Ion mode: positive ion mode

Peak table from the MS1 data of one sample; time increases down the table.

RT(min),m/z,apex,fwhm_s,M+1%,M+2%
0.40,139.047,3.7e3,2,-,-
0.40,191.043,3.6e3,3,-,-
0.41,204.380,2.3e4,2,-,-
0.41,145.047,1.7e4,2,-,-
0.41,279.089,7.0e3,7,-,-
0.41,275.933,6.2e3,6,-,-
0.41,173.089,5.5e3,2,-,-
0.41,192.028,4.8e3,2,-,-
0.41,207.986,4.8e3,5,-,-
0.41,405.206,5.7e3,3,-,-
0.41,176.120,3.7e3,5,-,-
0.42,131.926,5.1e3,9,-,-
0.42,172.953,5.3e3,8,-,-
0.42,185.112,4.5e3,8,-,-
0.43,204.994,1.2e4,8,-,-
0.43,161.978,9.1e3,8,-,-
0.43,316.990,8.5e3,6,-,-
0.43,236.070,2.2e4,7,-,-
0.43,163.969,4.4e3,3,-,-
0.44,218.980,1.1e4,6,-,-
0.44,193.928,8.3e3,9,-,-
0.44,130.524,5.4e3,7,-,-
0.44,229.149,3.9e3,3,-,-
0.45,265.020,1.5e4,4,-,-
0.45,179.987,4.7e3,9,-,-
0.46,195.965,2.1e4,9,-,-
0.46,646.036,4.1e3,9,20,-
0.46,223.959,4.6e3,8,-,-
0.47,139.529,4.9e3,8,-,-
0.47,223.005,3.5e3,6,-,-
0.48,255.942,3.8e3,3,-,-
0.49,112.004,5.2e3,7,-,-
0.49,266.885,3.9e3,4,-,-
0.49,156.038,7.1e3,9,-,-
0.49,298.041,5.9e3,3,-,-
0.49,123.037,5.6e3,7,-,-
0.49,165.043,3.9e3,5,-,-
0.50,160.983,5.5e3,5,-,-
0.50,236.995,3.8e3,4,-,-
0.51,142.973,8.1e3,7,-,-
0.51,112.975,5.0e3,6,-,-
0.51,159.025,5.6e3,2,-,-
0.51,177.019,4.4e3,9,-,-
0.52,159.966,7.5e3,5,-,-
0.52,146.025,5.2e3,4,-,-
0.52,77.036,2.0e4,3,-,-
0.52,273.953,1.8e4,2,-,-
0.52,88.020,1.5e4,1,-,-
0.52,151.032,1.3e4,1,-,-
0.52,197.170,1.1e4,12,-,-
0.52,231.903,8.5e3,1,-,-
0.52,375.214,4.8e3,2,-,-
0.52,199.186,4.8e3,11,-,-
0.53,128.948,2.0e4,8,-,-
0.53,277.100,1.9e4,2,-,-
0.53,136.058,7.4e3,2,-,-
0.53,279.089,7.1e3,15,-,-
0.53,139.015,4.3e3,5,-,-
0.53,182.982,3.6e3,7,-,-
0.53,202.036,7.4e3,3,-,-
0.53,154.987,5.4e3,6,-,-
0.53,280.088,5.2e3,3,-,-
0.54,186.109,2.1e4,2,-,-
0.54,191.046,5.3e3,2,-,-
0.54,434.117,4.1e3,2,34,-
0.54,307.178,3.5e3,1,-,-
0.54,112.047,1.7e4,2,-,-
0.54,327.064,1.3e4,3,-,-
0.54,361.180,1.1e4,2,18,-
0.54,242.559,7.2e3,2,-,-
0.54,324.055,6.8e3,2,-,-
0.54,192.156,6.6e3,2,-,-
0.54,244.968,5.3e3,3,-,-
0.54,368.986,5.2e3,2,-,-
0.54,308.086,4.9e3,2,-,-
0.54,346.035,4.7e3,3,-,-
0.54,272.166,4.6e3,2,-,-
0.55,260.040,7.0e3,3,-,-
0.55,215.089,6.7e3,4,-,-
0.55,185.024,5.3e3,3,-,-
0.55,596.168,4.1e3,3,57,-
0.55,309.046,2.4e4,2,9,-
0.55,203.041,2.3e4,2,-,-
0.55,236.070,2.2e4,3,-,-
0.55,119.015,2.1e4,2,-,-
0.55,278.051,1.3e4,1,-,-
0.55,173.009,1.1e4,2,-,-
0.55,154.031,1.0e4,3,-,-
0.55,316.985,9.3e3,3,-,-
0.55,155.027,9.0e3,1,-,-
0.55,353.009,6.3e3,2,-,-
0.55,146.993,6.0e3,3,-,-
0.55,221.047,5.9e3,1,-,-
0.55,249.042,5.9e3,2,20,-
0.55,180.540,5.0e3,3,-,-
0.55,223.005,4.5e3,3,-,-
0.55,166.082,4.4e3,2,-,-
0.55,161.009,4.0e3,2,-,-
0.55,301.009,3.6e3,2,-,-
0.55,101.004,3.5e3,2,-,-
